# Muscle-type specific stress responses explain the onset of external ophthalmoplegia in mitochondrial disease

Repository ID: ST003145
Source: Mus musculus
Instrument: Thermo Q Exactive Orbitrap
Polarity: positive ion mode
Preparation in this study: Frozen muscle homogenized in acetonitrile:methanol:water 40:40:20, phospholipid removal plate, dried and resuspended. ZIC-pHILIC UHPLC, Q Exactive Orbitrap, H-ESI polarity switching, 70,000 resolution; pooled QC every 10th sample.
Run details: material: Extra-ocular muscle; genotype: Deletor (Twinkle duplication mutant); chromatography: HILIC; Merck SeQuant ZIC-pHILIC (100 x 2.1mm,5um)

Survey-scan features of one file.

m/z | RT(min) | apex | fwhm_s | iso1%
166.314 | 6.25 | 1.0e5 | 16 | -
298.167 | 6.27 | 9.4e5 | 40 | -
166.092 | 6.27 | 9.2e5 | 19 | -
131.049 | 6.27 | 8.0e5 | 16 | 16
168.090 | 6.27 | 5.3e5 | 15 | -
72.081 | 6.27 | 4.0e5 | 8 | -
394.199 | 6.27 | 3.4e5 | 15 | -
120.076 | 6.27 | 2.3e5 | 12 | -
328.150 | 6.27 | 2.2e5 | 14 | -
172.133 | 6.27 | 2.0e5 | 22 | -
79.054 | 6.27 | 1.2e5 | 16 | -
165.859 | 6.27 | 1.2e5 | 13 | -
181.122 | 6.27 | 1.0e5 | 7 | -
330.060 | 6.29 | 2.3e6 | 16 | 11
71.049 | 6.29 | 1.7e6 | 10 | -
166.080 | 6.29 | 1.3e6 | 19 | -
166.081 | 6.29 | 1.3e6 | 8 | -
144.175 | 6.29 | 4.5e5 | 27 | -
215.139 | 6.29 | 3.4e5 | 16 | -
164.037 | 6.29 | 3.4e5 | 21 | -
166.145 | 6.29 | 2.9e5 | 14 | -
205.047 | 6.29 | 2.5e5 | 20 | -
137.075 | 6.29 | 2.4e5 | 11 | -
77.038 | 6.29 | 2.0e5 | 8 | -
137.076 | 6.29 | 2.0e5 | 15 | -
410.155 | 6.29 | 1.9e5 | 14 | -
448.225 | 6.29 | 1.6e5 | 9 | -
104.058 | 6.29 | 1.3e5 | 15 | -
88.039 | 6.29 | 1.2e5 | 15 | -
209.117 | 6.29 | 1.1e5 | 28 | -
76.039 | 6.29 | 9.9e4 | 8 | -
226.082 | 6.31 | 3.2e5 | 15 | -
166.100 | 6.31 | 1.7e5 | 20 | -
70.065 | 6.31 | 1.4e5 | 16 | -
445.223 | 6.33 | 9.2e5 | 20 | -
283.129 | 6.33 | 2.0e5 | 20 | -
113.034 | 6.33 | 1.4e5 | 22 | -
541.147 | 6.33 | 1.4e5 | 8 | -
83.049 | 6.35 | 1.3e6 | 19 | 7
189.073 | 6.35 | 8.5e5 | 22 | -
302.160 | 6.35 | 5.8e5 | 19 | 17
89.060 | 6.35 | 4.0e5 | 32 | -
227.139 | 6.35 | 3.7e5 | 40 | 16
271.140 | 6.35 | 1.4e5 | 19 | -
276.180 | 6.37 | 1.1e6 | 25 | 15
384.203 | 6.37 | 3.8e5 | 25 | -
112.076 | 6.37 | 3.0e5 | 29 | -
245.077 | 6.37 | 2.1e5 | 19 | -
80.049 | 6.37 | 1.6e5 | 16 | -
236.141 | 6.37 | 1.4e5 | 19 | -
524.182 | 6.37 | 1.1e5 | 15 | -
404.187 | 6.37 | 1.1e5 | 35 | -
191.111 | 6.37 | 1.1e5 | 46 | -
198.112 | 6.37 | 1.0e5 | 40 | -
447.222 | 6.39 | 7.9e5 | 19 | -
263.130 | 6.39 | 3.1e5 | 39 | -
72.081 | 6.39 | 2.9e5 | 9 | -
137.085 | 6.39 | 1.9e5 | 22 | -
203.081 | 6.39 | 1.6e5 | 15 | -
98.060 | 6.39 | 1.3e5 | 15 | -
402.192 | 6.39 | 1.1e5 | 15 | -
160.097 | 6.41 | 1.2e6 | 32 | -
362.086 | 6.41 | 6.9e5 | 15 | 16
194.118 | 6.41 | 3.7e5 | 93 | -
269.124 | 6.41 | 2.4e5 | 16 | -
311.101 | 6.41 | 1.5e5 | 22 | -
383.206 | 6.41 | 1.3e5 | 26 | -
392.232 | 6.41 | 9.9e4 | 23 | -
324.155 | 6.41 | 9.3e4 | 9 | -
139.085 | 6.43 | 2.6e5 | 28 | -
281.140 | 6.45 | 1.7e6 | 37 | 14
221.092 | 6.45 | 2.9e5 | 19 | -
330.123 | 6.45 | 2.7e5 | 16 | -
155.111 | 6.45 | 2.3e5 | 29 | -
318.100 | 6.45 | 1.4e5 | 20 | -
295.123 | 6.45 | 1.3e5 | 15 | -
320.295 | 6.45 | 1.1e5 | 48 | -
159.076 | 6.47 | 5.0e5 | 18 | -
319.096 | 6.47 | 4.2e5 | 26 | -
139.098 | 6.47 | 3.1e5 | 21 | -
137.076 | 6.47 | 2.7e5 | 14 | -
105.074 | 6.47 | 2.5e5 | 25 | -
64.016 | 6.47 | 1.4e5 | 23 | -
101.060 | 6.49 | 1.8e6 | 8 | -
71.049 | 6.49 | 1.6e6 | 16 | -
161.092 | 6.49 | 1.0e6 | 16 | 9
159.063 | 6.49 | 7.0e5 | 19 | -
172.206 | 6.49 | 2.2e5 | 34 | -
228.098 | 6.49 | 2.2e5 | 15 | -
301.139 | 6.49 | 1.4e5 | 21 | -
138.049 | 6.51 | 2.2e6 | 6 | -
137.076 | 6.51 | 1.4e5 | 8 | -
299.170 | 6.51 | 1.4e5 | 30 | -
303.121 | 6.55 | 5.3e5 | 20 | -
237.114 | 6.55 | 2.2e5 | 27 | -
246.133 | 6.55 | 1.8e5 | 46 | -
148.133 | 6.55 | 1.2e5 | 20 | -
281.105 | 6.55 | 1.2e5 | 12 | -
72.053 | 6.55 | 1.2e5 | 30 | -
118.082 | 6.55 | 9.3e4 | 20 | -
417.178 | 6.57 | 1.6e5 | 12 | -
262.110 | 6.57 | 1.0e5 | 15 | -
245.119 | 6.57 | 1.0e5 | 30 | -
138.043 | 6.59 | 1.7e6 | 6 | -
254.140 | 6.59 | 3.5e5 | 28 | -
165.076 | 6.60 | 2.0e5 | 20 | -
253.144 | 6.60 | 1.5e5 | 34 | -
72.081 | 6.62 | 2.6e5 | 24 | -
249.241 | 6.62 | 1.7e5 | 34 | -
297.131 | 6.62 | 1.5e5 | 18 | -
250.105 | 6.64 | 4.3e5 | 16 | -
297.170 | 6.64 | 2.9e5 | 40 | -
61.040 | 6.66 | 1.5e6 | 5 | -
119.035 | 6.66 | 4.2e5 | 9 | -
280.138 | 6.66 | 4.1e5 | 21 | -
84.044 | 6.66 | 1.5e5 | 7 | -
140.143 | 6.66 | 1.3e5 | 21 | -
225.131 | 6.68 | 2.3e5 | 86 | -
59.049 | 6.68 | 1.1e5 | 33 | -
257.149 | 6.68 | 9.3e4 | 12 | -
327.008 | 6.70 | 4.8e5 | 149 | -
311.040 | 6.70 | 3.7e5 | 21 | -
180.102 | 6.70 | 1.3e5 | 15 | -
82.065 | 6.70 | 1.2e5 | 39 | -
281.148 | 6.70 | 1.1e5 | 11 | -
332.185 | 6.70 | 9.9e4 | 19 | -
159.028 | 6.72 | 1.9e6 | 20 | -
240.109 | 6.72 | 1.8e6 | 22 | 16
248.237 | 6.72 | 7.2e5 | 49 | -
295.066 | 6.72 | 7.2e5 | 23 | -
131.053 | 6.72 | 3.8e5 | 13 | -
266.123 | 6.72 | 3.3e5 | 12 | -
149.117 | 6.72 | 3.0e5 | 29 | -
177.000 | 6.72 | 2.4e5 | 16 | -
391.284 | 6.72 | 1.5e5 | 12 | -
279.159 | 6.72 | 1.3e5 | 33 | -
83.056 | 6.72 | 1.3e5 | 13 | -
310.176 | 6.72 | 1.2e5 | 67 | -
216.123 | 6.72 | 1.2e5 | 12 | -
171.138 | 6.72 | 9.6e4 | 17 | -
178.072 | 6.74 | 5.3e5 | 17 | -
104.107 | 6.74 | 3.6e5 | 8 | -
84.044 | 6.74 | 2.8e5 | 10 | -
55.029 | 6.74 | 1.5e5 | 13 | -
142.123 | 6.74 | 1.3e5 | 27 | -
110.035 | 6.74 | 1.1e5 | 16 | -
119.035 | 6.76 | 6.8e5 | 13 | -
160.062 | 6.76 | 3.5e5 | 17 | -
154.072 | 6.76 | 3.4e5 | 16 | -
182.104 | 6.76 | 3.1e5 | 17 | -
86.060 | 6.76 | 2.4e5 | 9 | -
128.071 | 6.76 | 2.2e5 | 20 | -
205.143 | 6.76 | 2.1e5 | 28 | -
67.029 | 6.76 | 1.5e5 | 15 | -
266.151 | 6.76 | 1.2e5 | 14 | -
59.073 | 6.76 | 1.2e5 | 30 | -
157.097 | 6.76 | 1.2e5 | 23 | -
200.128 | 6.76 | 1.1e5 | 26 | -
320.207 | 6.76 | 1.1e5 | 10 | -
239.128 | 6.76 | 1.1e5 | 13 | -
187.108 | 6.78 | 1.0e6 | 21 | 9
198.087 | 6.78 | 9.0e5 | 16 | 12
197.113 | 6.78 | 5.7e5 | 12 | -
137.036 | 6.78 | 4.6e5 | 10 | -
171.076 | 6.78 | 4.0e5 | 9 | -
137.090 | 6.78 | 3.7e5 | 12 | -
217.118 | 6.78 | 2.5e5 | 24 | -
73.065 | 6.78 | 1.9e5 | 36 | -
307.151 | 6.78 | 1.6e5 | 27 | -
200.054 | 6.78 | 1.5e5 | 23 | -
196.170 | 6.78 | 1.2e5 | 18 | -
495.142 | 6.78 | 1.1e5 | 32 | -
160.031 | 6.78 | 1.0e5 | 21 | -
192.123 | 6.78 | 1.0e5 | 19 | -
148.097 | 6.80 | 5.0e5 | 36 | -
219.097 | 6.80 | 3.0e5 | 17 | -
188.164 | 6.80 | 2.9e5 | 22 | -
137.027 | 6.80 | 2.3e5 | 13 | -
61.038 | 6.80 | 1.9e5 | 5 | -
89.071 | 6.80 | 1.5e5 | 29 | -
296.070 | 6.80 | 1.1e5 | 20 | -
137.004 | 6.82 | 4.5e5 | 16 | -
353.145 | 6.82 | 2.1e5 | 17 | -
274.081 | 6.82 | 2.1e5 | 20 | -
191.103 | 6.84 | 7.1e5 | 42 | -
190.082 | 6.84 | 5.5e5 | 12 | -
154.063 | 6.84 | 3.1e5 | 14 | -
327.141 | 6.84 | 2.5e5 | 27 | -
74.071 | 6.84 | 1.5e5 | 14 | -
102.055 | 6.84 | 1.3e5 | 19 | -
136.038 | 6.84 | 1.2e5 | 17 | -
95.024 | 6.84 | 1.1e5 | 15 | -
266.088 | 6.84 | 1.1e5 | 20 | -
100.112 | 6.84 | 1.0e5 | 15 | -
137.060 | 6.84 | 9.4e4 | 19 | -
276.101 | 6.86 | 2.1e6 | 27 | 14
197.078 | 6.86 | 4.1e5 | 14 | -
224.114 | 6.86 | 1.1e5 | 27 | -
132.102 | 6.88 | 1.7e6 | 19 | -
200.085 | 6.88 | 2.4e5 | 19 | -
